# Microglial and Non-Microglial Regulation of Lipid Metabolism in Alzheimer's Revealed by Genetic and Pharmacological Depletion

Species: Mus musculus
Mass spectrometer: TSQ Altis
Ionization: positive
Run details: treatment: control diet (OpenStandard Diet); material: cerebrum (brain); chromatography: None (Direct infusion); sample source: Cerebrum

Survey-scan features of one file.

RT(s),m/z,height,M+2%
348,640.7,2.4e5,-
348,645.9,2.3e5,-
348,702.9,2.2e5,-
349,999.4,2.4e5,-
349,643.4,2.4e5,-
349,994.0,2.2e5,-
349,949.8,1.8e5,-
349,667.6,2.5e5,-
349,992.5,2.3e5,-
349,627.7,2.1e5,-
350,691.2,2.4e5,-
351,728.3,2.5e5,-
351,649.1,2.2e5,-
351,648.0,1.9e5,-
351,626.6,1.9e5,-
352,639.9,2.2e5,-
352,665.5,2.0e5,-
353,856.1,2.4e5,-
353,642.7,2.3e5,-
354,637.3,2.5e5,-
354,951.5,2.3e5,-
354,622.0,2.0e5,-
355,685.9,2.4e5,-
355,970.1,2.2e5,-
355,656.2,2.1e5,-
355,635.9,2.0e5,-
356,614.8,2.3e5,-
356,609.5,2.2e5,-
357,988.9,2.4e5,-
357,654.2,2.3e5,-
357,608.1,1.9e5,-
358,715.3,2.4e5,-
358,672.0,2.4e5,-
358,881.4,1.8e5,-
358,867.0,2.3e5,-
358,626.2,2.3e5,-
358,986.1,2.2e5,-
359,893.9,2.5e5,-
359,931.5,2.1e5,-
359,981.3,2.1e5,-
360,688.0,2.4e5,-
360,911.2,2.4e5,-
360,956.7,2.4e5,-
360,716.1,2.4e5,-
360,664.1,2.0e5,-
361,951.1,2.5e5,-
361,641.1,2.1e5,-
362,628.6,2.3e5,-
362,935.2,2.5e5,-
362,655.6,2.4e5,-
362,688.9,2.2e5,-
362,660.6,2.2e5,-
362,987.3,2.0e5,-
362,609.8,1.8e5,-
363,634.0,2.5e5,-
363,667.2,2.5e5,-
363,652.4,2.4e5,-
363,613.3,2.3e5,-
363,628.2,2.2e5,-
363,640.7,2.1e5,-
364,609.0,2.3e5,-
364,703.7,2.0e5,-
365,936.5,2.5e5,-
365,650.6,2.3e5,-
365,636.9,2.3e5,-
365,873.9,2.2e5,-
365,608.5,2.1e5,-
366,664.9,2.5e5,-
366,962.3,2.5e5,-
366,659.3,2.4e5,-
366,611.4,2.3e5,-
366,733.9,2.3e5,-
366,657.5,2.2e5,-
366,626.7,2.2e5,-
366,601.8,2.1e5,-
366,610.1,2.0e5,-
366,926.7,2.5e5,-
366,635.1,2.4e5,-
366,614.2,2.0e5,-
366,623.8,2.0e5,-
367,627.2,2.5e5,-
367,703.3,2.5e5,-
367,637.4,2.3e5,-
367,678.7,2.3e5,-
367,655.3,2.2e5,-
367,635.7,2.1e5,-
368,639.3,2.5e5,-
368,994.2,2.5e5,-
368,630.5,2.4e5,-
368,917.6,2.3e5,-
368,689.2,2.1e5,-
368,638.0,1.9e5,-
368,979.6,1.9e5,-
368,654.0,1.8e5,-
369,857.2,2.5e5,-
369,656.3,2.4e5,-
369,686.8,2.4e5,-
369,604.5,2.3e5,-
369,612.6,2.3e5,-
369,603.6,2.2e5,-
369,992.6,2.2e5,-
369,602.6,2.2e5,-
370,928.3,2.5e5,-
370,886.8,2.5e5,-
370,971.0,2.4e5,-
370,622.5,2.3e5,-
370,875.6,2.2e5,-
370,998.4,2.5e5,-
370,975.0,2.4e5,-
370,944.2,2.4e5,-
370,660.2,2.3e5,-
370,976.6,2.2e5,-
370,968.1,2.1e5,-
370,658.0,1.9e5,-
371,892.9,2.4e5,-
371,837.1,2.3e5,-
371,625.2,2.3e5,-
371,947.0,2.2e5,-
371,662.3,2.1e5,-
371,663.1,2.0e5,-
371,673.5,1.9e5,-
371,642.8,1.8e5,-
371,618.2,1.6e5,-
372,646.5,2.4e5,-
372,720.7,2.3e5,-
372,665.3,2.0e5,-
372,648.1,2.0e5,-
372,690.8,2.0e5,-
372,664.6,1.8e5,-
372,609.3,1.4e5,-
373,715.8,2.5e5,-
373,604.1,2.4e5,-
373,600.8,2.3e5,-
373,969.3,2.1e5,-
373,983.2,2.1e5,-
373,895.8,2.0e5,-
373,856.0,1.8e5,-
374,668.3,2.5e5,-
374,648.9,2.5e5,-
374,639.8,2.4e5,-
374,994.9,2.4e5,-
374,991.1,2.2e5,-
374,638.5,2.2e5,-
374,936.6,2.2e5,-
374,986.1,2.2e5,-
374,689.9,2.1e5,-
374,620.7,1.9e5,-
374,605.9,1.8e5,-
374,908.1,1.6e5,-
374,954.3,2.5e5,-
374,961.8,2.5e5,-
374,925.8,2.4e5,-
374,904.8,2.4e5,-
374,890.0,2.3e5,-
374,666.7,2.1e5,-
374,614.1,2.0e5,-
374,643.2,1.8e5,-
374,611.2,1.8e5,-
374,661.5,1.8e5,-
374,924.3,1.4e5,-
375,953.4,2.5e5,-
375,884.2,2.4e5,-
375,657.6,2.2e5,-
375,656.7,2.1e5,-
375,662.7,2.0e5,-
375,628.1,2.0e5,-
375,702.0,2.0e5,-
375,749.9,1.9e5,-
375,602.2,1.8e5,-
375,985.2,1.8e5,-
375,969.6,1.7e5,-
375,647.1,1.6e5,-
376,632.4,2.5e5,-
376,713.5,2.5e5,-
376,643.8,2.3e5,-
376,641.1,2.3e5,-
376,706.1,2.2e5,-
376,689.5,1.8e5,-
376,888.0,1.3e5,-
376,655.1,1.2e5,-
376,905.1,1.1e5,-
377,612.8,1.6e5,-
378,889.5,1.3e5,-
378,708.9,1.2e5,-
378,863.9,1.2e5,-
378,937.0,1.0e5,-
378,965.4,8.4e4,-
378,949.6,8.2e4,-
378,844.2,6.6e4,-
379,896.6,1.5e5,-
379,714.9,1.1e5,-
380,828.5,1.8e5,-
380,942.1,1.6e5,-
380,825.3,1.4e5,-
380,871.2,1.1e5,-
380,920.3,9.5e4,-
380,657.1,8.7e4,-
380,977.2,6.8e4,-
381,860.1,1.3e5,-
381,825.8,1.1e5,-
